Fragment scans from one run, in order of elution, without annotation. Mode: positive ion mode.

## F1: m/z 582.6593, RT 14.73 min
Mz: [272.0730, 273.0939, 296.1796, 302.0803, 303.1517, 424.2605, 440.2746, 494.2368, 508.3187, 509.2876, 551.3288, 552.3027, 553.3249, 554.3390]
int: [294, 101, 37, 206, 69, 43, 28, 57, 81, 42, 35, 999, 321, 54]

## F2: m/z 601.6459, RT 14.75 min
Mz: [236.0688, 265.2386, 302.3318, 314.2748, 320.1047, 415.2637, 419.2830, 421.4526, 475.2444, 476.1533, 517.2722, 542.3600, 555.2572, 557.3109, 570.1848, 582.3351, 583.3257, 584.3134]
int: [470, 569, 389, 464, 413, 561, 475, 400, 799, 392, 856, 678, 522, 718, 999, 465, 974, 496]

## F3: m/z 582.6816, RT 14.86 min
Mz: [230.0840, 272.0831, 273.0977, 296.1373, 302.0724, 303.2020, 327.2738, 341.0981, 371.1293, 415.2358, 452.3163, 508.2889, 551.2856, 552.2787, 553.3595, 554.4446, 563.3345, 564.4850]
int: [65, 352, 108, 280, 323, 111, 152, 54, 143, 70, 76, 127, 72, 999, 288, 83, 74, 86]

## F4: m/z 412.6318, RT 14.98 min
Mz: [145.0829, 156.1170, 212.1767, 217.0781, 227.1215, 265.2198, 294.2413, 296.2958, 297.2058, 301.1343, 312.2565, 313.2264, 314.3270, 355.2656, 393.2620, 394.0402, 394.3857, 395.3875]
int: [113, 150, 106, 78, 76, 104, 258, 999, 170, 209, 770, 183, 143, 63, 235, 69, 280, 80]

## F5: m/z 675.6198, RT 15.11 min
Mz: [281.0772, 337.2105, 389.1037, 390.1747, 406.0915, 407.1558, 419.1898, 541.2684, 542.3103, 628.7889, 629.3404, 639.3347, 643.4122, 645.3152, 657.3171, 658.4069, 673.4353, 673.7218]
int: [102, 85, 871, 193, 83, 124, 330, 999, 148, 136, 110, 90, 189, 174, 322, 232, 347, 113]

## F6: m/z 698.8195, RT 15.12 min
Mz: [278.1093, 385.2921, 386.0408, 386.2791, 387.4558, 501.3398, 502.3099, 503.1494, 503.5827, 515.2490, 517.2969, 518.4136, 518.9949, 519.3379, 520.2667, 533.2429, 653.3201, 654.3085]
int: [35, 513, 41, 95, 32, 999, 375, 52, 40, 33, 94, 37, 148, 682, 216, 86, 568, 192]

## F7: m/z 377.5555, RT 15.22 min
Mz: [183.1086, 195.1133, 199.1524, 223.1285, 227.1411, 237.1667, 251.1716, 252.1732, 253.1493, 269.2092, 283.2438, 293.2006, 294.1960, 295.2168, 297.2602, 307.1999, 309.1337, 335.2090]
int: [92, 57, 64, 73, 112, 95, 339, 130, 207, 63, 192, 999, 211, 64, 127, 239, 56, 71]

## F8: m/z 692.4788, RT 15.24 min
Mz: [296.1122, 298.1929, 375.3295, 395.2966, 396.2690, 528.3635, 556.3104, 557.2618, 574.3060, 608.4044, 626.4150, 627.3655, 643.3935, 644.3425, 645.4441, 659.4136, 660.3504, 661.3456]
int: [64, 41, 162, 173, 54, 44, 145, 65, 73, 44, 165, 58, 999, 621, 90, 93, 182, 105]

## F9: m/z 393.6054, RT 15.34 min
Mz: [171.0809, 185.1495, 199.1262, 211.1411, 225.1348, 227.1060, 249.1329, 251.1861, 265.1344, 267.1527, 268.1619, 269.1451, 270.1219, 283.2167, 297.2011, 309.2003, 335.2715, 336.2772]
int: [63, 30, 96, 178, 40, 62, 31, 81, 46, 217, 999, 352, 64, 34, 40, 46, 180, 66]

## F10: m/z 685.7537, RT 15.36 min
Mz: [211.2712, 293.1162, 339.1140, 399.4299, 406.1142, 437.2409, 445.2101, 457.3353, 459.2718, 552.1857, 552.8053, 575.4589, 617.9612, 630.5546, 640.2716, 641.2716, 648.3343, 666.9317]
int: [395, 672, 259, 579, 288, 588, 355, 535, 467, 707, 999, 325, 182, 141, 678, 439, 496, 729]

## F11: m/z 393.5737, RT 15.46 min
Mz: [199.1232, 211.1630, 227.1456, 235.0762, 241.1756, 249.1528, 251.1537, 253.1413, 265.1756, 267.1597, 268.1606, 269.1517, 270.1175, 291.1993, 309.1980, 335.2523, 375.2658, 377.2880]
int: [70, 78, 55, 32, 35, 33, 63, 46, 50, 212, 999, 282, 55, 34, 86, 110, 55, 49]

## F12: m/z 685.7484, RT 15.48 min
Mz: [369.2718, 395.2099, 427.4591, 431.4279, 445.3002, 451.3665, 515.4274, 535.4629, 540.2415, 563.3555, 612.1160, 626.3658, 635.3661, 637.1780, 639.6489, 640.3054, 674.8659, 683.4302]
int: [872, 514, 310, 264, 320, 251, 260, 376, 293, 793, 341, 736, 414, 460, 445, 999, 578, 476]

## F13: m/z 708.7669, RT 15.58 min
Mz: [607.3782, 608.4176, 663.4153, 663.8421, 664.3371, 665.4465, 707.0989]
int: [284, 99, 999, 24, 465, 36, 39]

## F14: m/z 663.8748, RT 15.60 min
Mz: [495.2742, 496.2816, 551.3000, 552.2600, 553.2435, 607.3368, 608.2748, 609.3107, 662.3506]
int: [146, 48, 680, 246, 40, 999, 385, 82, 41]

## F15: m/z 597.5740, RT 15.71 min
Mz: [311.2730, 312.1913, 317.2010, 318.2209, 341.2708, 342.1953, 343.2642, 371.1454, 481.4701, 482.3534, 496.2924, 497.3628, 498.3359, 551.3771, 578.3721, 579.3969, 580.3954, 595.4321]
int: [43, 40, 999, 230, 50, 53, 39, 103, 55, 60, 41, 498, 135, 152, 52, 185, 69, 331]

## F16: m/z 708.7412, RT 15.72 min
Mz: [607.3531, 608.3053, 663.3884, 664.3336, 665.3616]
int: [228, 107, 999, 437, 36]

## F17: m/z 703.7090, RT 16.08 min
Mz: [285.0640, 389.1238, 390.0995, 396.9606, 419.1851, 420.2020, 569.3327, 570.2993, 570.4862, 571.4921, 667.3462, 673.3681, 685.1761, 685.3503, 686.3246, 689.1501, 697.3273, 701.4698]
int: [125, 912, 140, 148, 914, 166, 999, 285, 132, 133, 150, 150, 356, 190, 158, 143, 218, 430]

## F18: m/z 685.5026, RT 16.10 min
Mz: [493.9907, 640.3618, 641.2598, 679.4427, 680.5355, 681.4587, 682.1549, 682.5172, 682.7950, 683.0575, 683.4445]
int: [22, 63, 27, 50, 42, 36, 427, 999, 350, 182, 174]

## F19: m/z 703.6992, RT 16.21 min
Mz: [389.1505, 419.1815, 569.2579, 635.3027, 655.5347, 660.5261, 669.2834, 682.0838, 684.8341, 685.2103, 685.6730, 686.0369, 686.5233, 697.0663, 697.3905, 697.8473, 698.1230, 701.4256]
int: [397, 230, 265, 182, 153, 191, 190, 606, 288, 189, 223, 275, 297, 152, 178, 258, 162, 999]

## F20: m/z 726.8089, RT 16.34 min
Mz: [413.3169, 543.3206, 545.3553, 547.1971, 561.3378, 562.3523, 663.2264, 664.3979, 681.3965, 682.3373, 683.3816, 721.4174]
int: [46, 47, 21, 46, 108, 21, 21, 25, 999, 414, 45, 26]

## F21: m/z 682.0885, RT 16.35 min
Mz: [251.2113, 267.1985, 277.0723, 411.3227, 543.3097, 544.3406, 545.1224, 545.3896, 546.3059, 561.3063, 562.2137, 663.1167, 663.3631, 664.3527, 665.3800, 674.4058, 677.1024, 679.4350]
int: [141, 70, 72, 134, 677, 334, 105, 410, 103, 999, 328, 260, 756, 405, 76, 173, 70, 220]

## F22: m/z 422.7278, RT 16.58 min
Mz: [120.1177, 134.1105, 135.1709, 148.1236, 195.1107, 296.2132, 322.2591, 323.3021, 336.2237, 337.2548, 338.2457, 350.3037, 351.2748, 377.2238, 378.3181]
int: [23, 343, 34, 125, 60, 64, 79, 21, 999, 500, 63, 139, 129, 29, 25]

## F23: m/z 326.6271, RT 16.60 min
Mz: [113.0219, 123.1467, 158.9236, 184.2331, 185.1747, 187.2312, 191.8704, 228.2722, 230.0219, 241.3037, 262.1483, 263.0885, 265.1184, 266.1287, 269.1153, 279.3031, 284.1782, 307.1277]
int: [96, 93, 193, 377, 105, 999, 93, 97, 123, 75, 125, 68, 72, 153, 78, 168, 87, 99]

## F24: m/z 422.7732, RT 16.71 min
Mz: [120.1330, 134.1542, 148.1222, 149.1734, 195.1022, 296.2571, 322.2397, 323.2683, 336.2416, 337.2163, 338.2382, 350.2817, 351.2950, 352.3185, 364.3840, 365.3124, 366.3138]
int: [23, 82, 158, 25, 35, 24, 73, 30, 999, 287, 28, 100, 78, 35, 31, 20, 22]

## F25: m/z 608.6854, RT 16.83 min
Mz: [243.2719, 268.8673, 281.1783, 323.1469, 350.9906, 353.1468, 354.2095, 354.9897, 395.8344, 438.1468, 489.3656, 525.1466, 541.9906, 545.4283, 552.1158, 564.0532, 591.5865, 606.3671]
int: [322, 708, 305, 405, 802, 529, 419, 814, 333, 999, 437, 272, 289, 384, 499, 661, 427, 686]

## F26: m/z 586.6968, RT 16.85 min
Mz: [474.3171, 475.3129, 476.3169, 530.3464, 530.8708, 531.2936, 532.3466]
int: [528, 180, 41, 999, 21, 332, 57]

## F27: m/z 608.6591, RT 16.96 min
Mz: [275.1779, 321.2233, 336.1782, 339.2093, 351.3033, 354.9993, 362.8733, 381.2728, 402.1780, 431.1306, 473.4279, 488.2115, 492.4510, 498.2406, 526.4620, 563.4407, 577.4401, 593.0669]
int: [262, 258, 218, 231, 236, 999, 267, 231, 275, 225, 217, 435, 265, 256, 235, 252, 273, 474]

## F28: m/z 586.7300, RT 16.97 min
Mz: [393.1206, 473.9341, 474.3003, 475.3521, 476.2338, 530.3073, 531.3390, 532.2867]
int: [20, 20, 501, 186, 24, 999, 330, 41]

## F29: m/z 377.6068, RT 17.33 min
Mz: [183.1471, 197.1016, 199.1391, 213.1881, 223.1703, 227.1750, 251.1853, 252.1711, 253.1239, 269.2088, 279.1977, 283.2311, 293.1832, 294.1569, 297.2043, 307.2154, 321.2716, 335.2075]
int: [110, 72, 78, 101, 85, 99, 348, 90, 237, 71, 63, 200, 999, 220, 199, 262, 86, 67]

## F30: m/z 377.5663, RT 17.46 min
Mz: [183.0886, 197.1173, 211.0990, 213.1233, 227.1938, 237.0957, 251.1668, 252.1656, 253.1710, 269.2285, 283.2263, 293.1605, 294.1532, 297.2042, 307.2009, 308.9003, 321.2822, 335.2173]
int: [76, 77, 80, 83, 91, 148, 497, 96, 218, 102, 189, 999, 205, 153, 142, 101, 96, 100]

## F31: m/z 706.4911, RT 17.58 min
Mz: [390.3214, 409.3023, 429.2725, 438.2461, 563.3046, 604.4301, 661.4084, 670.2409, 672.2595, 679.3916, 680.7595, 684.1420, 685.1786, 688.5892, 693.9028, 694.8415, 698.9482, 699.1512]
int: [496, 893, 552, 733, 657, 505, 516, 591, 600, 880, 691, 639, 624, 667, 589, 999, 664, 539]

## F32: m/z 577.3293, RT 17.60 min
Mz: [239.1496, 247.2061, 265.2385, 293.2104, 313.2440, 339.2577, 340.2484, 354.9675, 503.4594, 531.1917, 532.1948, 537.1080, 552.0456, 554.1392, 558.0345, 558.5808, 560.4067, 575.2872]
int: [80, 97, 394, 86, 99, 105, 84, 76, 93, 101, 105, 76, 207, 77, 139, 90, 78, 999]

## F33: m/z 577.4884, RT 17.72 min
Mz: [228.0218, 239.2021, 247.2206, 248.2281, 265.2704, 266.1794, 313.3636, 341.2381, 380.2719, 503.4460, 512.5530, 533.3431, 553.2920, 560.1844, 560.4860, 566.7267, 569.3656, 575.3792]
int: [167, 187, 285, 231, 999, 316, 220, 160, 184, 200, 180, 234, 159, 175, 264, 185, 167, 713]

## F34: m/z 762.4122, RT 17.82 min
Mz: [575.5898, 576.7874, 577.4902, 577.7384, 578.4539]
int: [53, 23, 999, 109, 400]

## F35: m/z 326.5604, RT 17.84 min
Mz: [184.1922, 196.9719, 258.9906, 283.8975, 285.8324, 300.0224, 301.0556, 301.8294, 303.7458, 304.1143, 304.7787, 305.0366, 307.0239, 308.9132, 309.1502, 313.2405, 323.7096]
int: [999, 362, 246, 679, 652, 320, 270, 371, 590, 473, 622, 513, 325, 471, 713, 264, 333]

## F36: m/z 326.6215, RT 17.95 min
Mz: [129.9593, 152.1157, 167.9905, 184.1159, 185.2406, 186.2270, 186.8364, 187.2245, 266.9597, 279.9905, 280.2549, 284.9001, 290.8346, 302.7702, 306.0080, 307.0220, 309.2236]
int: [47, 28, 28, 21, 21, 999, 26, 140, 25, 23, 25, 38, 24, 34, 27, 21, 33]

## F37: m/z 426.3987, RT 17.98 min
Mz: [159.1327, 171.1208, 173.0321, 185.1459, 189.0695, 195.0350, 199.0508, 225.1288, 253.1040, 254.1393, 255.2407, 299.2465, 338.1969, 380.2354, 394.3632, 403.2482, 407.3333, 409.2436]
int: [991, 563, 636, 679, 639, 560, 774, 579, 595, 801, 657, 557, 649, 933, 689, 731, 999, 784]

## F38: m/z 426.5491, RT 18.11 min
Mz: [163.1607, 173.1289, 177.0844, 201.1675, 209.1025, 295.9799, 308.0399, 310.1796, 338.0558, 375.3968, 383.7672, 394.2384, 403.1988, 406.7327, 408.2249, 408.8229, 414.1780, 419.4784]
int: [354, 548, 290, 383, 282, 290, 316, 999, 367, 357, 307, 401, 446, 449, 654, 374, 296, 434]

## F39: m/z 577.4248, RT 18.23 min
Mz: [265.2347, 413.2100, 475.9178, 477.4238, 477.8694, 479.2277, 490.1667, 503.4306, 517.0770, 532.8075, 546.3253, 553.7268, 554.4175, 555.4128, 559.0618, 559.4628, 560.4869, 577.4195]
int: [817, 817, 452, 474, 390, 849, 590, 999, 420, 435, 594, 567, 432, 556, 616, 707, 422, 461]

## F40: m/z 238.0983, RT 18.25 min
Mz: [118.1036, 158.9593, 191.0228, 192.0774, 193.0152, 194.8968, 206.0547, 207.0628, 213.8431, 217.9795, 218.9739, 219.9319, 235.9648]
int: [59, 21, 31, 30, 21, 22, 999, 67, 77, 177, 65, 33, 204]

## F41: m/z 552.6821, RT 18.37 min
Mz: [359.9060, 361.8889, 362.8173, 455.2432, 473.0810, 490.9556, 491.4568, 491.8176, 492.4037, 492.6703, 494.4681, 494.8359, 495.3065, 523.0298, 523.6795, 524.0537, 550.7037, 552.6889]
int: [109, 999, 96, 80, 83, 117, 110, 105, 121, 74, 98, 72, 88, 71, 134, 100, 72, 163]

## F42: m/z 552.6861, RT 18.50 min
Mz: [359.8868, 361.8994, 362.9142, 455.2000, 472.8462, 475.7079, 490.4825, 490.9055, 491.2312, 491.5751, 491.8893, 492.1623, 492.6879, 492.9478, 494.9019, 523.2369, 523.5775, 523.8292]
int: [116, 999, 147, 103, 88, 80, 140, 88, 102, 91, 121, 134, 100, 92, 105, 146, 99, 118]

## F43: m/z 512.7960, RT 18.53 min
Mz: [437.1008, 450.0836, 455.2004, 472.0044, 477.3322, 485.6620, 486.1155, 486.7465, 487.8738, 488.9861, 490.7326, 491.4014, 492.2008, 492.7841, 494.5984, 495.1337, 505.5600, 505.8889]
int: [307, 543, 999, 297, 305, 375, 683, 465, 287, 380, 500, 505, 622, 395, 314, 334, 507, 328]

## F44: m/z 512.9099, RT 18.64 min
Mz: [384.9482, 450.0821, 451.1550, 455.3060, 485.1356, 485.4961, 486.0735, 487.5154, 490.6912, 491.1012, 491.6833, 492.1506, 492.5988, 493.8056, 494.1699, 504.7248, 505.0684, 505.4110]
int: [999, 262, 268, 373, 375, 402, 401, 292, 304, 396, 267, 270, 435, 445, 372, 337, 261, 331]

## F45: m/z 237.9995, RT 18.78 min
Mz: [118.0750, 138.0844, 173.0218, 179.0222, 191.0846, 192.0365, 194.9948, 200.1471, 206.0432, 207.0760, 209.1670, 213.8531, 217.1103, 217.9223, 219.0067, 220.0778, 220.8664, 235.9190]
int: [35, 24, 50, 28, 75, 73, 34, 23, 999, 28, 74, 34, 44, 240, 81, 43, 44, 328]

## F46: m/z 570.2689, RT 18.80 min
Mz: [361.8645, 362.8930, 378.8661, 496.5967, 508.2859, 510.6831, 512.7004, 513.2317, 521.7000, 524.6842, 525.7408, 530.8657, 531.6886, 532.6799, 534.3376, 539.5826, 551.1826, 552.7286]
int: [999, 123, 55, 99, 51, 159, 298, 57, 51, 52, 156, 55, 83, 82, 70, 68, 49, 104]

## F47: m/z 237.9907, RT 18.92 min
Mz: [118.1505, 119.9905, 133.1156, 144.9599, 145.9246, 173.8833, 177.1360, 189.1468, 191.9892, 206.0477, 207.0787, 213.8203, 217.9525, 218.8965, 220.1132, 221.1628, 235.9529, 236.2908]
int: [95, 36, 39, 46, 35, 62, 45, 61, 69, 999, 97, 105, 118, 124, 41, 66, 185, 63]

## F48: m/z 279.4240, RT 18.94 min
Mz: [124.1156, 136.0529, 153.0435, 174.0369, 180.0161, 182.0643, 184.1780, 212.1158, 219.0477, 220.0203, 235.0032, 236.9541, 252.0675, 258.0042, 259.7832, 260.1167, 262.1046, 275.2458]
int: [28, 29, 146, 100, 999, 99, 49, 45, 153, 76, 92, 38, 61, 136, 31, 33, 69, 41]

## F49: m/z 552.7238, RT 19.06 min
Mz: [361.7809, 362.7917, 376.3032, 406.7407, 430.0842, 474.0237, 479.1785, 480.1154, 489.6778, 490.2067, 494.4281, 512.7094, 524.5843, 532.3039, 533.8378, 534.5420, 549.8127, 551.2094]
int: [682, 528, 499, 344, 301, 556, 321, 306, 355, 355, 510, 530, 289, 356, 321, 405, 999, 428]

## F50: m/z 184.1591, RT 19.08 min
Mz: [112.9592, 126.9271, 128.0529, 141.9551, 142.9825, 149.9907, 154.9595, 159.9133, 161.9784]
int: [58, 22, 156, 999, 93, 36, 34, 175, 32]

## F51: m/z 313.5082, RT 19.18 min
Mz: [116.9912, 120.9594, 123.1626, 125.1343, 128.0217, 137.1556, 153.0532, 185.0531, 202.9594, 239.1795, 257.2332, 274.1466, 275.8583, 278.1166, 282.9029, 285.1783, 286.9597, 294.1155]
int: [321, 189, 712, 200, 128, 98, 113, 208, 121, 252, 999, 88, 94, 103, 155, 121, 124, 95]

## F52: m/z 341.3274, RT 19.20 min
Mz: [123.1189, 151.1082, 173.1461, 200.9907, 263.0531, 267.2097, 284.8342, 285.0582, 285.3514, 293.8168, 297.7459, 299.0532, 303.6741, 305.7514, 315.8970, 319.7719, 320.3315, 331.1470]
int: [216, 119, 85, 210, 260, 125, 87, 179, 999, 290, 402, 160, 184, 286, 97, 98, 402, 172]

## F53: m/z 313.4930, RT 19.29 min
Mz: [107.0835, 109.1221, 123.0861, 125.0532, 151.1011, 165.1468, 179.1777, 188.1780, 221.2093, 239.1271, 257.2043, 283.8030, 285.8368, 290.8668, 292.3053, 299.1780, 304.3347, 304.7721]
int: [119, 933, 374, 392, 162, 154, 116, 202, 450, 761, 999, 122, 224, 313, 318, 174, 161, 114]

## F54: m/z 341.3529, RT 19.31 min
Mz: [109.0969, 111.0907, 145.1248, 177.1779, 181.9902, 187.2094, 205.1152, 206.9904, 252.8651, 257.0532, 267.1749, 285.3401, 286.2095, 293.8345, 294.3029, 312.7410, 319.8879, 323.3654]
int: [868, 341, 392, 220, 220, 166, 247, 239, 171, 166, 195, 999, 263, 178, 155, 188, 512, 438]

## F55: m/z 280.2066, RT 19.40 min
Mz: [120.0013, 147.9743, 150.0565, 153.0976, 153.8652, 165.0216, 179.1154, 180.0636, 180.9811, 181.1402, 182.0828, 241.8035, 245.2062, 248.1341, 248.9883, 251.9595, 252.2278, 261.9679]
int: [58, 47, 31, 87, 40, 27, 34, 999, 108, 68, 186, 33, 75, 45, 77, 43, 32, 41]

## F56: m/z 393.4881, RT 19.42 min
Mz: [201.0545, 211.1369, 225.2104, 227.0666, 251.2086, 266.1136, 267.1427, 268.1485, 269.1208, 297.3189, 323.2215, 335.3077, 336.8347, 347.8616, 375.3236, 376.3609, 379.6814, 389.7717]
int: [148, 168, 196, 166, 302, 307, 487, 999, 692, 112, 269, 274, 161, 145, 163, 142, 183, 251]

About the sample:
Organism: Fungi
Acquired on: amaZon X
Preparation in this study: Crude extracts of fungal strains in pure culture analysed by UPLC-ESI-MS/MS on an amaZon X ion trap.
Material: crude extract of pure fungal culture
Setting: root endosphere isolate
Method: UPLC-ESI-MS/MS, amaZon X
Title: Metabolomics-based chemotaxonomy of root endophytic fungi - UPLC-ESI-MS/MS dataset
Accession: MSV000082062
